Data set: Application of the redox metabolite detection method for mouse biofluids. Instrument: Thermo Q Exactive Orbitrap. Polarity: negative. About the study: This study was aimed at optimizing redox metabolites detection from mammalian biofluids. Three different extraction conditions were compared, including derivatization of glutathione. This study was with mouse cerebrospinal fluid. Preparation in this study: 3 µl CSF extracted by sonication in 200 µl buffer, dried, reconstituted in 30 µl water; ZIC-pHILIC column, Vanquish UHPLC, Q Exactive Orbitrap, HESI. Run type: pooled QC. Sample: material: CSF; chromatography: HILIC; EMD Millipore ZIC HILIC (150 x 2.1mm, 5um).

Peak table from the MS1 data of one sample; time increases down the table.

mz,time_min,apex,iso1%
276.987,10.02,2.9e5,-
570.998,10.02,2.5e5,-
229.986,10.02,2.3e5,-
155.993,10.02,2.2e5,-
127.999,10.02,1.8e5,-
321.985,10.02,1.8e5,-
251.017,10.02,1.8e5,-
350.976,10.02,1.5e5,-
299.038,10.02,1.4e5,12
416.947,10.02,1.4e5,-
335.976,10.02,1.3e5,-
311.982,10.02,1.1e5,26
379.966,10.02,1.1e5,-
707.957,10.02,1.0e5,-
239.115,10.02,9.9e4,-
183.971,10.02,8.7e4,-
605.003,10.02,8.3e4,-
390.049,10.02,6.2e4,-
531.943,10.02,6.2e4,-
581.959,10.02,5.2e4,-
362.993,10.02,5.1e4,-
365.975,10.02,4.9e4,-
394.052,10.02,4.8e4,-
185.009,10.02,4.8e4,-
137.967,10.02,4.7e4,-
119.050,10.02,4.7e4,-
608.974,10.02,4.7e4,-
229.958,10.02,4.6e4,-
374.054,10.02,4.4e4,-
630.957,10.02,4.3e4,-
114.936,10.02,4.1e4,-
234.158,10.02,3.9e4,-
436.054,10.02,3.4e4,-
504.009,10.04,2.7e5,19
117.019,10.06,5.4e5,-
281.028,10.06,2.7e5,15
213.002,10.06,1.1e5,-
487.021,10.06,8.7e4,-
313.004,10.06,8.1e4,-
366.990,10.06,8.0e4,-
